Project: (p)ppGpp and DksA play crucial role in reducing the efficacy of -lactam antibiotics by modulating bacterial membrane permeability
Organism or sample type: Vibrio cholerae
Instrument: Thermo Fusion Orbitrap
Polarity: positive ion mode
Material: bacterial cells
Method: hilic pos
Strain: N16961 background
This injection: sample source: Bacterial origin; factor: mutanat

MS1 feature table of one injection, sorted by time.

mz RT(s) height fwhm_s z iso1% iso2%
230.0467 146 5.5e4 38 - - -
471.5570 146 5.0e4 35 - - -
821.0702 146 3.3e4 42 1 23 81
394.0488 146 2.5e4 40 - - -
196.0671 146 2.4e4 38 - - -
554.5556 146 2.0e4 35 - - -
610.0561 146 1.9e4 33 - - -
310.5502 146 1.8e4 21 - - -
666.0545 146 1.6e4 42 - - -
654.0734 146 1.5e4 45 - - -
137.0641 146 1.1e4 23 - - -
521.9837 146 8.7e3 54 - - -
608.5573 146 7.3e3 31 - - -
399.0419 146 6.4e3 31 - - -
473.0545 146 6.2e3 15 - - -
827.0616 146 6.1e3 40 - - -
347.5165 146 5.5e3 15 - - -
450.0479 147 4.9e4 42 - - -
445.0552 147 4.6e4 35 - - -
980.0801 147 2.9e4 42 - - -
558.0515 147 2.9e4 35 - - -
311.5487 147 2.3e4 35 - - -
525.5589 147 1.6e4 36 - - -
452.0450 147 1.5e4 33 - - -
73.0343 147 1.2e4 42 - - -
613.0520 147 9.5e3 26 - - -
976.0868 147 8.1e3 29 - - -
109.0761 147 4.8e3 7 - - -
344.0414 149 4.9e4 40 - - -
341.0453 149 2.7e4 28 - - -
551.5601 149 1.9e4 33 - - -
443.0582 149 1.6e4 10 - - -
469.5600 149 1.4e4 36 - - -
183.0347 149 1.1e4 17 - - -
173.0921 149 1.1e4 26 - - -
236.0379 149 1.1e4 29 - - -
91.9665 149 1.1e4 58 - - -
284.0471 149 1.0e4 29 - - -
247.0734 149 9.7e3 14 - - -
314.5444 149 9.0e3 24 - - -
198.0642 149 8.7e3 24 - - -
251.0674 149 6.5e3 22 - - -
290.0025 149 6.1e3 45 - - -
428.0200 149 6.0e3 42 - - -
180.0376 149 5.0e3 19 - - -
505.0482 151 2.4e4 42 - - -
102.1278 151 1.3e4 45 - - -
476.5496 151 8.0e3 29 - - -
141.0669 151 6.7e3 15 - - -
675.0935 151 5.8e3 10 - - -
507.0456 151 5.8e3 29 - - -
252.9732 152 7.4e3 52 - - -
350.5121 152 7.3e3 47 - - -
158.9811 152 5.0e3 17 - - -
245.1861 154 2.5e4 7 - - -
137.4732 154 1.6e4 7 - - -
156.9841 154 1.5e4 10 - - -
136.9521 154 1.1e4 16 - - -
137.1400 154 9.6e3 16 - - -
754.9257 156 7.0e4 9 - - -
756.9230 156 5.5e4 9 - - -
752.9286 156 5.4e4 9 - - -
758.9199 156 3.0e4 9 - - -
215.1391 156 2.5e4 7 - - -
453.3436 156 2.3e4 9 - - -
119.0353 156 2.2e4 12 - - -
327.1068 156 2.1e4 16 - - -
346.2337 156 2.0e4 7 - - -
218.1751 156 1.6e4 9 - - -
316.2231 156 1.5e4 12 - - -
760.9171 156 1.4e4 32 - - -
740.9492 156 1.4e4 5 - - -
282.1198 156 1.3e4 7 - - -
283.0327 156 1.3e4 7 - - -
246.2429 156 1.2e4 14 - - -
738.9515 156 1.2e4 7 - - -
110.0350 156 1.2e4 16 - - -
342.2640 156 9.6e3 10 - - -
398.1308 156 8.6e3 10 - - -
325.1017 156 6.7e3 11 - - -
342.1046 156 6.1e3 28 - - -
202.1802 156 5.8e3 16 - - -
537.1657 156 5.1e3 17 - - -
72.0809 156 5.1e3 26 - - -
172.9564 158 6.6e4 9 - - -
266.0885 158 6.1e4 19 - - -
199.0012 158 5.5e4 7 - - -
272.1002 158 4.6e4 7 - - -
365.0687 158 4.3e4 16 - - -
360.2018 158 3.6e4 7 - - -
170.0924 158 3.2e4 12 - - -
259.1289 158 3.1e4 7 - - -
777.8522 158 3.1e4 32 - - -
284.0989 158 2.6e4 21 - - -
750.9315 158 2.5e4 9 - - -
174.9534 158 2.3e4 9 - - -
295.0664 158 2.1e4 9 - - -
265.1043 158 2.0e4 7 - - -
111.0554 158 1.0e4 154 - - -
238.0711 158 9.3e3 7 - - -
292.2201 158 8.2e3 26 - - -
276.0690 158 7.8e3 18 - - -
216.1595 158 7.5e3 9 - - -
290.2327 158 7.4e3 11 - - -
195.0989 160 6.6e4 12 - - -
311.0402 160 5.2e4 11 - - -
182.1037 160 4.8e4 12 - - -
311.1463 160 4.0e4 16 1 14 -
175.9988 160 1.8e4 12 - - -
165.0509 160 1.6e4 28 - - -
384.1627 160 1.4e4 16 - - -
427.0877 160 9.0e3 11 - - -
556.2752 160 5.5e3 7 - - -
98.9190 160 4.9e3 16 - - -
271.0747 161 4.7e4 7 - - -
340.9914 161 3.5e4 12 - - -
212.9576 161 3.1e4 9 - - -
306.8687 161 3.0e4 7 - - -
342.2388 161 2.8e4 14 1 20 -
360.1953 161 1.9e4 11 - - -
676.9644 161 1.7e4 9 - - -
342.9886 161 1.4e4 9 - - -
196.9836 161 1.2e4 9 - - -
387.2603 161 1.0e4 11 - - -
658.9940 161 8.6e3 9 - - -
360.9606 161 4.7e3 7 - - -
348.0916 163 2.5e4 14 - - -
430.8979 163 2.3e4 14 - - -
432.8952 163 2.3e4 16 - - -
674.9673 163 2.2e4 9 - - -
372.2435 163 2.2e4 12 - - -
414.9240 163 1.6e4 12 - - -
439.9954 163 1.5e4 14 - - -
580.7603 163 1.1e4 11 - - -
137.1074 163 1.1e4 16 - - -
188.0917 163 1.0e4 7 - - -
114.0663 163 9.6e3 18 - - -
452.8798 163 9.0e3 9 - - -
504.8305 163 8.9e3 9 - - -
601.0350 163 8.9e3 11 - - -
402.0215 163 8.8e3 12 - - -
500.1039 163 8.5e3 9 - - -
345.2691 163 8.2e3 23 - - -
394.9212 163 8.0e3 12 - - -
382.8228 163 7.2e3 7 - - -
490.8539 163 6.9e3 9 - - -
365.0625 163 6.8e3 12 - - -
322.2590 163 6.8e3 18 - - -
334.3034 163 6.4e3 21 - - -
689.1677 163 6.3e3 9 - - -
454.8775 163 5.6e3 7 - - -
488.8567 163 5.0e3 7 - - -
170.0965 163 4.8e3 14 - - -
140.0019 165 3.7e4 32 - - -
181.0285 165 3.6e4 34 - - -
437.9980 165 3.2e4 14 - - -
792.5958 165 2.2e4 14 1 41 -
366.0637 165 2.2e4 14 - - -
475.9540 165 1.4e4 14 - - -
96.9219 165 1.3e4 21 - - -
264.7554 165 1.2e4 28 - - -
506.8277 165 1.1e4 11 - - -
422.0242 165 1.0e4 11 - - -
416.9212 165 1.0e4 11 - - -
417.2709 165 7.2e3 9 - - -
587.8606 165 7.0e3 12 - - -
434.8929 165 7.0e3 9 - - -
234.9172 165 6.7e3 7 - - -
195.1227 165 6.4e3 19 - - -
310.2225 165 6.2e3 9 - - -
564.7862 165 6.0e3 11 - - -
248.7814 165 5.8e3 14 - - -
327.0937 167 4.2e4 7 - - -
258.2792 167 3.4e4 12 1 18 -
336.6906 167 2.8e4 18 - - -
584.9331 167 2.4e4 11 - - -
176.0376 167 1.7e4 9 - - -
470.5793 167 1.2e4 19 - - -
268.1572 167 1.2e4 18 - - -
266.9414 167 1.1e4 19 - - -
593.2065 167 1.1e4 16 - - -
269.2747 167 1.1e4 19 - - -
396.8013 167 1.0e4 16 2 60 -
427.2916 167 9.2e3 12 - - -
164.0567 167 8.8e3 19 - - -
184.1445 167 7.9e3 21 - - -
486.5531 167 7.5e3 25 - - -
477.9516 167 7.5e3 11 - - -
472.5765 167 7.2e3 16 - - -
340.6855 167 6.5e3 25 - - -
484.5560 167 6.1e3 25 - - -
452.6081 167 6.1e3 11 - - -
585.8634 167 6.0e3 11 - - -
488.5507 167 5.2e3 9 - - -
454.6056 167 4.7e3 12 - - -
511.9308 167 4.7e3 9 - - -
320.7166 168 1.8e4 23 - - -
338.6881 168 1.8e4 19 - - -
186.8283 168 1.7e4 30 - - -
370.1740 168 1.6e4 14 - - -
